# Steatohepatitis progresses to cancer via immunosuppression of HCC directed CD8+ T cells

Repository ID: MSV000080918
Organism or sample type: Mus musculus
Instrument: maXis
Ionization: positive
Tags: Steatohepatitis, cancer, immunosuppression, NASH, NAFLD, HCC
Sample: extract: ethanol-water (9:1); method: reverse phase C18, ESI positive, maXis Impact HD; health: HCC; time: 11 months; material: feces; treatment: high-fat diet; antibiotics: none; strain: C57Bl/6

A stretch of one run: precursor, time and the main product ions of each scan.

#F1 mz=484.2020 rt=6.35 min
461.191; 999
479.205; 238
462.195; 159
379.216; 144
369.193; 127
443.176; 113
351.185; 107
333.171; 103
205.095; 98
481.366; 97
247.084; 84
379.113; 84
86.096; 77
127.114; 77
145.104; 73
482.341; 73
155.107; 72
463.205; 72
316.188; 66
480.192; 66
137.134; 65
424.319; 65
163.113; 63
283.115; 63
398.225; 63
280.232; 62
315.154; 62
346.241; 62

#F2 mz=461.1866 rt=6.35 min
458.345; 999
459.353; 701
461.190; 360
459.258; 311
397.237; 231
277.224; 222
458.249; 218
139.052; 209
289.194; 200
423.258; 195
455.809; 173
228.860; 169
163.109; 164
141.130; 160
234.228; 160
312.164; 160
423.311; 160
181.101; 155
425.305; 151
427.282; 151
150.103; 146
294.189; 146
126.021; 142
260.172; 142
319.081; 142
251.179; 138
284.125; 138
385.755; 138

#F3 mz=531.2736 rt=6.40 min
119.085; 999
531.273; 215
133.064; 132
263.128; 104
120.090; 87
397.204; 60
135.081; 54
118.086; 41
111.044; 26
264.130; 25
415.215; 22

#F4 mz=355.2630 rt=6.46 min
355.264; 999
109.100; 277
239.161; 247
294.241; 243
175.149; 217
133.102; 213
245.160; 213
121.098; 210
81.071; 187
319.239; 165
107.089; 153
155.893; 146
149.138; 138
336.255; 138
199.162; 131
241.191; 127
307.260; 127
171.120; 123
344.758; 123
131.085; 120
135.118; 120
161.132; 120
199.148; 120
209.151; 120
110.066; 116
159.114; 116
247.096; 116
340.758; 112

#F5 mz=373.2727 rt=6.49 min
355.265; 999
373.274; 758
356.269; 407
159.118; 331
268.266; 287
357.269; 224
261.181; 157
371.293; 152
145.104; 141
245.157; 124
163.149; 118
241.192; 118
157.104; 115
199.143; 113
229.199; 111
84.080; 109
247.170; 107
257.192; 107
337.249; 104
356.230; 102
195.140; 100
272.175; 100
299.195; 96
121.105; 94
212.157; 94
135.113; 91
213.165; 91
119.087; 87

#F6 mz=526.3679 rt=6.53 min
142.026; 999
385.342; 110
367.332; 101
203.180; 84
523.317; 72
147.118; 70
159.118; 58
255.213; 52
145.101; 47
283.237; 39
119.084; 38
487.346; 35
161.131; 34
368.328; 34
524.323; 34
526.361; 29
462.187; 29
163.145; 27
133.099; 24
229.195; 24
114.065; 23
432.472; 23
201.153; 23
227.128; 23
175.152; 22
288.239; 22
464.338; 22
508.278; 22

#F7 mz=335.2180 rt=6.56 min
335.216; 999
182.149; 77
265.213; 67
315.117; 67
149.135; 63
172.949; 61
227.141; 59
327.650; 59
289.213; 58
292.196; 56
311.716; 52
220.028; 50
307.176; 50
333.209; 50
99.073; 48
205.076; 48
245.164; 48
192.182; 44
291.202; 44
333.167; 44
161.102; 42
185.137; 42
267.217; 42
314.070; 42
293.722; 40
316.145; 40
189.121; 38
197.141; 38

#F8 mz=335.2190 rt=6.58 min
335.220; 999
333.199; 70
273.189; 54
325.183; 54
183.115; 36
262.164; 34
276.245; 34
284.080; 32
226.113; 30
333.264; 30
333.169; 29
308.317; 28
320.653; 28
139.112; 27
223.041; 27
247.013; 27
147.118; 26
170.124; 26
272.195; 25
177.095; 24
207.110; 24
285.100; 24
298.146; 24
224.173; 23
135.113; 22
143.100; 22
182.119; 22
113.964; 21

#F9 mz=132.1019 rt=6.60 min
132.102; 999
86.097; 746

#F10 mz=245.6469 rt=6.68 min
234.137; 999
225.131; 450
243.142; 309
193.095; 219
235.064; 206
137.065; 176
91.057; 163
191.090; 159
171.089; 146
150.065; 137
184.087; 129
201.125; 129
231.091; 129
236.860; 129
93.071; 120
133.102; 120
123.122; 111
83.087; 107
122.056; 107
121.068; 103
132.038; 103
197.028; 103
217.069; 103
161.132; 99
199.068; 99
239.074; 94
171.028; 90
147.107; 86

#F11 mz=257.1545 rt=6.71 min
225.134; 999
234.139; 726
246.149; 383
237.141; 191
170.077; 188
243.142; 174
216.129; 164
107.086; 143
197.098; 135
235.142; 129
178.093; 128
177.084; 110
93.069; 107
157.070; 99
95.086; 81
134.107; 81
233.132; 80
143.058; 78
207.121; 74
167.950; 65
204.108; 64
217.139; 58
164.078; 57
238.084; 57
199.066; 55
137.052; 54
201.066; 54
228.146; 53

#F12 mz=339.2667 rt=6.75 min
339.270; 999
337.235; 758
321.259; 523
322.261; 273
297.152; 136
319.232; 136
241.199; 131
189.115; 125
146.105; 110
133.103; 105
199.099; 102
315.198; 102
238.172; 99
159.122; 96
181.140; 96
292.225; 96
217.155; 93
129.053; 90
241.271; 90
315.147; 90
322.175; 90
136.043; 84
132.087; 81
277.221; 81
279.202; 81
294.218; 81
123.108; 78
223.154; 78

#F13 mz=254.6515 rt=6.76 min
225.135; 999
234.139; 571
177.087; 339
135.116; 216
170.079; 193
107.083; 165
169.075; 146
199.065; 146
109.092; 140
187.085; 136
181.092; 133
187.775; 133
216.127; 117
233.128; 117
227.950; 108
191.102; 105
150.062; 98
225.105; 95
123.117; 92
95.083; 89
164.082; 89
213.117; 89
165.088; 86
243.144; 86
246.131; 86
93.068; 82
197.099; 82
169.053; 79

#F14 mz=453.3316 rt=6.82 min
357.277; 999
311.257; 855
415.281; 636
184.073; 613
104.105; 524
299.260; 282
203.148; 200
95.084; 180
358.290; 180
421.778; 170
451.303; 170
312.264; 160
149.135; 157
222.158; 147
133.068; 141
342.685; 138
185.158; 134
413.231; 131
433.963; 131
261.186; 128
433.290; 128
451.203; 128
343.260; 124
217.195; 121
305.256; 121
375.284; 121
176.117; 115
277.183; 115

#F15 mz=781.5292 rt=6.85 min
357.279; 999
307.263; 643
308.267; 133
358.285; 130
375.290; 116
195.138; 51
261.220; 41
149.134; 38
175.149; 38
189.160; 38
249.185; 36
309.267; 35
263.201; 34
321.261; 34
131.086; 33
215.177; 33
339.265; 32
137.132; 31
247.172; 31
243.212; 31
237.184; 30
261.185; 30
205.159; 30
163.148; 29
393.298; 29
161.134; 28
135.116; 27
147.117; 26

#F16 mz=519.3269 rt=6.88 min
519.329; 999
517.342; 285
184.074; 272
517.311; 222
498.497; 139
516.300; 115
467.265; 114
264.271; 111
501.305; 108
403.278; 106
337.275; 99
95.085; 97
343.222; 75
449.255; 70
121.066; 69
145.104; 65
499.338; 65
321.240; 63
260.148; 62
503.331; 59
517.214; 59
156.078; 58
431.238; 58
499.304; 58
233.146; 56
262.221; 56
382.709; 56
355.263; 54

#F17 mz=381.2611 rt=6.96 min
381.260; 999
379.240; 129
171.121; 49
361.241; 47
117.059; 43
313.247; 43
231.171; 42
240.130; 42
334.170; 41
366.243; 41
379.759; 39
365.269; 38
329.250; 37
84.041; 35
199.114; 35
224.071; 35
251.200; 35
254.220; 35
339.126; 35
373.736; 35
95.084; 33
123.114; 33
142.974; 33
235.100; 33
270.984; 31
363.237; 31
363.682; 31
80.057; 30

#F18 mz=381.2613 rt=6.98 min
381.264; 999
379.256; 130
379.288; 56
233.157; 46
290.184; 46
241.127; 45
247.126; 43
259.023; 40
200.086; 39
369.220; 38
340.226; 37
379.186; 35
212.152; 33
268.198; 33
321.119; 33
366.270; 33
95.085; 31
354.161; 31
147.115; 30
182.163; 30
160.117; 29
253.146; 29
281.145; 29
218.147; 28
165.129; 27
193.022; 27
367.153; 27
119.090; 25

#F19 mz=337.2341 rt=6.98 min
337.237; 999
335.217; 387
275.195; 135
123.118; 107
226.253; 90
272.203; 90
335.137; 87
170.038; 85
224.127; 85
243.092; 85
129.103; 82
189.176; 82
130.104; 79
312.275; 76
111.042; 73
165.163; 73
299.199; 71
321.241; 71
153.095; 68
163.145; 68
256.200; 68
285.123; 68
155.080; 65
235.131; 65
245.196; 65
291.165; 65
171.121; 62
206.030; 62

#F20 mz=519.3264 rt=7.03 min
184.074; 999
519.330; 737
517.313; 420
516.291; 142
403.281; 133
124.999; 100
501.311; 94
469.798; 78
382.695; 73
132.104; 64
185.072; 60
301.140; 59
485.318; 57
317.210; 56
498.489; 56
360.278; 54
442.721; 54
167.076; 53
99.116; 51
119.084; 51
500.344; 51
86.097; 48
175.076; 48
310.138; 48
457.240; 48
503.318; 48
279.229; 47
327.252; 47

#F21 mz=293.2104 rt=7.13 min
293.211; 999
240.096; 522
184.072; 438
125.001; 338
275.199; 330
291.228; 315
129.069; 300
274.165; 300
151.110; 292
207.137; 292
181.041; 277
93.068; 269
199.976; 269
133.057; 254
179.146; 254
276.212; 254
189.111; 238
237.153; 238
263.139; 238
251.119; 230
207.058; 223
267.117; 223
167.108; 207
251.211; 200
269.105; 200
173.013; 192
194.058; 192
250.943; 192

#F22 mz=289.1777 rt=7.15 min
289.178; 999
184.076; 284
269.154; 227
216.974; 195
269.230; 154
256.124; 150
243.093; 142
257.008; 130
199.091; 122
274.183; 122
213.084; 110
172.077; 106
94.080; 102
165.126; 102
210.969; 102
257.187; 102
287.162; 102
225.044; 97
240.074; 93
277.155; 89
281.227; 89
164.101; 81
131.084; 77
228.977; 69
230.059; 61
272.294; 49

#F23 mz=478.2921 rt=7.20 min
337.275; 999
478.296; 910
184.074; 305
104.108; 215
338.277; 177
475.305; 161
460.287; 155
476.316; 112
263.235; 90
86.097; 88
147.117; 72
155.010; 72
183.120; 72
461.286; 62
149.095; 52
213.164; 50
223.167; 50
269.229; 50
123.116; 49
150.090; 49
191.144; 49
198.050; 49
217.119; 49
333.281; 49
462.313; 49
274.185; 46
307.299; 46
133.091; 44

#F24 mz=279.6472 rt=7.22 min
131.001; 999
228.975; 901
86.098; 743
203.085; 658
184.074; 634
250.109; 634
149.022; 573
273.006; 487
163.109; 439
261.222; 439
177.134; 426
95.085; 414
241.099; 402
148.032; 390
166.867; 353
253.912; 353
104.109; 341
154.945; 341
196.070; 341
166.058; 329
183.054; 329
105.072; 305
173.137; 305
223.100; 305
246.995; 305
257.150; 305
81.068; 292
83.085; 292

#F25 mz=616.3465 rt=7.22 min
616.350; 999
313.273; 557
188.092; 386
580.330; 314
532.302; 267
514.293; 182
314.273; 173
286.069; 155
581.331; 117
604.884; 105
598.337; 103
614.002; 101
134.061; 99
152.069; 97
548.736; 94
404.927; 92
533.336; 85
614.402; 85
533.273; 83
562.319; 83
613.329; 83
130.089; 79
548.376; 79
337.199; 76
502.258; 76
185.079; 72
224.026; 72
302.171; 72

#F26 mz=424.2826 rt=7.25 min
424.284; 999
252.270; 403
422.330; 122
270.282; 107
404.293; 73
413.758; 68
385.278; 54
353.192; 53
118.082; 51
289.154; 50
381.234; 50
109.100; 47
144.102; 46
406.262; 44
178.185; 43
189.092; 43
233.075; 43
253.267; 43
377.173; 43
154.944; 42
285.172; 42
133.064; 40
215.105; 40
387.289; 40
177.157; 39
251.165; 39
297.238; 39
333.241; 39

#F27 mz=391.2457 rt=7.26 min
391.247; 999
81.069; 122
209.142; 108
169.121; 102
389.276; 84
161.135; 80
353.218; 80
245.177; 72
127.008; 66
173.093; 62
307.128; 62
245.232; 60
122.029; 58
263.235; 58
361.392; 58
370.747; 58
97.098; 56
155.089; 56
307.170; 54
247.092; 52
359.118; 52
175.128; 50
289.179; 50
333.230; 50
119.083; 48
211.151; 48
286.261; 46
332.145; 46

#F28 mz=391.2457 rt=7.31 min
391.247; 999
389.197; 80
307.262; 75
355.220; 57
379.720; 56
171.118; 53
123.088; 47
389.312; 43
203.180; 42
205.131; 42
234.199; 41
263.229; 41
380.262; 41
257.146; 39
201.163; 38
367.303; 38
389.233; 38
332.250; 37
309.114; 35
373.204; 35
85.029; 33
172.996; 33
179.100; 31
107.087; 30
109.097; 30
191.961; 30
129.073; 29
188.068; 29

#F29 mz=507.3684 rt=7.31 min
184.071; 999
505.371; 358
487.331; 227
507.367; 221
505.288; 218
104.105; 215
275.201; 191
166.061; 179
241.126; 173
381.228; 158
329.251; 143
505.841; 143
489.369; 134
297.182; 128
486.348; 128
245.215; 125
149.056; 122
490.319; 119
307.268; 116
390.203; 116
97.102; 107
127.114; 107
217.913; 107
491.022; 107
165.126; 104
256.122; 104
339.236; 104
264.254; 101

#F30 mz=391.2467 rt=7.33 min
391.241; 999
155.086; 146
172.112; 117
389.227; 108
179.178; 103
85.031; 94
182.209; 94
375.259; 91
175.155; 88
238.166; 88
367.159; 88
109.099; 82
141.091; 82
240.066; 82
389.267; 82
123.078; 76
135.082; 76
184.122; 76
231.136; 76
234.125; 76
378.082; 76
355.190; 73
366.322; 73
371.264; 73
384.731; 73
161.093; 70
204.116; 70
223.064; 70

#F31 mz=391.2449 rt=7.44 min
391.247; 999
389.249; 81
389.273; 75
126.019; 65
263.236; 49
373.234; 39
343.152; 37
136.103; 36
142.024; 36
131.010; 34
353.308; 34
159.065; 30
291.696; 30
221.194; 29
183.084; 27
309.276; 27
197.984; 25
279.232; 25
349.265; 25
356.258; 25
373.165; 25
387.926; 25
192.952; 25
213.189; 25
375.290; 25
205.200; 24
235.105; 24
263.202; 24

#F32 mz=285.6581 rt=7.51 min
277.154; 999
184.075; 410
228.981; 294
263.140; 245
126.057; 191
216.980; 166
265.135; 162
272.967; 149
276.821; 141
167.039; 133
270.197; 133
112.991; 129
154.947; 129
167.022; 124
276.879; 116
240.098; 112
245.258; 112
131.000; 108
86.095; 104
217.981; 104
149.031; 100
104.100; 95
149.013; 95
173.104; 95
236.977; 95
254.902; 95
153.071; 91
204.053; 87

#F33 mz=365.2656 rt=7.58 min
365.266; 999
363.250; 220
363.342; 53
346.266; 50
243.017; 47
247.082; 44
99.114; 39
151.131; 37
187.023; 37
149.029; 36
257.220; 35
111.117; 34
177.124; 34
329.247; 32
167.111; 30
341.274; 28
360.160; 28
131.082; 27
175.128; 27
215.144; 27
237.185; 27
167.091; 26
331.213; 26
344.671; 26
164.081; 25
349.268; 25
189.114; 24
257.188; 24

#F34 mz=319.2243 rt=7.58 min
319.222; 999
317.216; 176
81.070; 136
187.148; 115
100.955; 108
313.189; 103
301.199; 101
310.192; 87
225.203; 85
137.095; 73
145.056; 71
224.106; 71
299.202; 66
299.255; 66
269.101; 61
166.065; 59
299.288; 59
227.975; 52
256.231; 52
278.973; 42

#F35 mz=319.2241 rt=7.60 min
319.224; 999
301.217; 140
191.115; 112
138.144; 90
135.121; 83
284.126; 75
130.071; 70
317.299; 68
317.235; 61
272.230; 59
277.151; 59
295.152; 57
202.934; 55
178.121; 53
309.191; 53
170.109; 50
259.126; 50
149.081; 48
221.987; 48
132.968; 46
253.200; 46
317.207; 46
164.150; 44
192.133; 44
240.104; 44
259.027; 44
261.137; 44
302.208; 44

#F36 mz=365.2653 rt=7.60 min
365.267; 999
363.260; 179
324.893; 76
149.020; 57
347.394; 54
363.213; 54
349.188; 50
258.214; 46
287.207; 41
317.220; 40
318.210; 40
123.118; 39
132.100; 37
150.025; 37
282.114; 37
145.105; 36
81.068; 34
348.150; 34
338.118; 33
339.220; 31
228.979; 30
277.179; 30
232.967; 29
131.085; 26
246.189; 26
328.290; 23
363.419; 21
139.143; 20

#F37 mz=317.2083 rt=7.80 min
317.210; 999
296.172; 25
301.247; 25
95.084; 24
315.300; 22
81.033; 21
219.181; 21
134.040; 21
194.089; 21
280.247; 21
156.941; 20
185.036; 20
199.104; 20
265.262; 19
259.248; 18
230.195; 17
254.137; 17
299.176; 17
255.235; 16
315.205; 16
261.140; 15
285.124; 15
161.129; 15
247.085; 15
232.126; 14
249.079; 13
175.147; 12
247.252; 12

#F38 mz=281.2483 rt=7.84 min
97.100; 999
184.075; 942
263.232; 782
109.099; 735
111.117; 707
264.240; 669
171.140; 622
245.222; 584
271.126; 537
95.085; 528
136.926; 500
133.100; 490
221.230; 462
165.162; 452
207.177; 443
162.949; 434
125.096; 386
190.967; 386
258.044; 386
174.957; 358
193.161; 358
154.945; 349
180.960; 349
246.230; 349
262.103; 349
137.139; 339
175.030; 330
228.974; 330

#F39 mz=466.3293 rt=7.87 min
466.331; 999
464.313; 444
423.287; 360
327.289; 265
448.318; 181
292.300; 150
450.296; 104
173.021; 85
142.027; 70
155.007; 66
97.100; 57
328.293; 54
446.301; 43
449.317; 42
98.983; 42
390.277; 39
424.284; 36
310.313; 34
111.118; 31
313.276; 28
296.294; 23
451.301; 22
293.299; 21
463.340; 21
307.296; 20
216.060; 19
287.237; 17
139.149; 16

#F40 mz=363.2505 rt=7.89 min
363.251; 999
126.020; 323
361.235; 102
239.233; 70
261.113; 40
127.029; 38
345.727; 37
310.183; 34
145.106; 33
216.160; 33
225.091; 33
338.947; 30
356.178; 30
277.179; 29
300.730; 27
209.140; 26
161.132; 24
221.256; 24
329.287; 24
109.098; 23
173.111; 22
206.144; 22
241.253; 22
278.250; 22
85.099; 21
224.127; 21
281.293; 21
315.216; 21

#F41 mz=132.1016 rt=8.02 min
86.095; 999
132.101; 880

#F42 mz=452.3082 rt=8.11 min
452.313; 999
280.302; 546
180.034; 253
162.022; 171
138.023; 166
281.307; 134
298.313; 126
339.271; 106
411.287; 97
83.084; 87
450.360; 85
273.261; 84
449.288; 82
450.281; 71
155.010; 66
417.293; 66
158.154; 64
353.244; 64
97.109; 63
245.186; 61
346.241; 61
98.091; 60
247.206; 58
283.171; 58
393.329; 58
120.998; 56
431.313; 56
397.186; 55

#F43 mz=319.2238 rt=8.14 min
319.223; 999
317.208; 617
235.278; 20
308.087; 19
101.999; 17
274.108; 17
299.063; 16
301.185; 16
134.105; 15
317.160; 14
273.153; 13
150.130; 13
231.839; 13

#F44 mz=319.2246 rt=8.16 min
319.224; 999
317.209; 867
300.286; 20
275.212; 19
304.190; 18
306.675; 18
207.947; 17

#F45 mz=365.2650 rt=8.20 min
365.267; 999
363.251; 571
126.021; 129
100.120; 58
363.748; 54
347.297; 43
309.199; 42
339.181; 41
357.242; 40
165.125; 38
166.078; 36
227.167; 34
97.098; 33
291.106; 33
339.223; 32
349.274; 32
98.103; 31
239.240; 29
304.227; 29
172.104; 28
229.202; 28
320.265; 28
247.172; 27
291.197; 27
124.110; 26
321.045; 26
342.206; 26
109.099; 25

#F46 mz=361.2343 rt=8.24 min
359.287; 999
359.214; 988
307.266; 591
170.115; 526
339.254; 516
219.113; 462
143.108; 408
151.118; 397
329.147; 397
105.069; 365
183.122; 365
267.028; 365
341.698; 354
265.141; 344
156.986; 333
295.235; 333
83.084; 322
149.136; 322
323.266; 322
168.103; 311
223.159; 311
333.192; 311
228.980; 301
204.183; 290
279.237; 290
263.970; 279
353.213; 279
109.027; 269

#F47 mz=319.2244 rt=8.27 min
319.226; 999
317.209; 415
272.115; 39
177.164; 37
288.157; 35
270.293; 33
247.080; 30
176.102; 28
132.103; 27
274.030; 26
131.006; 25
149.118; 25
244.950; 24
247.132; 22
316.235; 21
285.858; 17
95.085; 16
290.912; 16
194.150; 15
204.181; 13

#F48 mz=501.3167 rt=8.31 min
501.319; 999
327.290; 556
461.264; 207
328.286; 153
341.307; 130
462.272; 98
499.324; 80
342.318; 59
417.221; 56
494.214; 56
249.181; 47
158.039; 44
173.017; 44
443.272; 39
155.007; 38
482.301; 37
271.268; 36
145.937; 35
399.343; 34
463.306; 34
484.309; 34
488.318; 34
141.146; 33
183.122; 33
477.243; 33
263.230; 32
310.317; 32
145.096; 31

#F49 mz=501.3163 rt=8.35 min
501.321; 999
327.290; 390
461.261; 150
462.275; 118
499.320; 116
341.303; 115
328.296; 109
499.364; 108
120.081; 71
249.112; 66
262.153; 65
470.755; 65
443.264; 62
173.021; 60
436.945; 54
485.325; 54
331.239; 50
120.964; 48
133.099; 45
399.298; 45
464.275; 45
363.284; 44
494.260; 42
240.092; 41
321.689; 41
419.199; 41
122.064; 39
465.227; 39

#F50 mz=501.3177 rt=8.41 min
501.318; 999
327.291; 186
461.265; 72
499.338; 66
499.367; 65
328.290; 37
472.270; 35
373.197; 34
185.102; 32
463.278; 32
230.201; 29
483.300; 29
121.099; 28
263.167; 27
443.251; 24
275.186; 23
411.049; 23
167.051; 22
433.329; 22
475.089; 22
448.795; 22
465.380; 22
193.110; 21
257.227; 21
462.271; 21
498.829; 21
372.283; 20
398.183; 20

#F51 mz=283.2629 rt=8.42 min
265.256; 999
283.264; 491
184.073; 478
247.237; 326
83.083; 287
190.966; 287
171.139; 278
135.114; 274
163.145; 265
115.080; 243
195.176; 204
154.948; 195
130.027; 191
266.259; 182
149.133; 178
104.107; 174
251.297; 174
125.095; 161
177.166; 161
136.929; 156
257.251; 152
85.098; 148
107.087; 143
97.105; 139
209.195; 135
222.234; 135
247.275; 135
113.122; 130
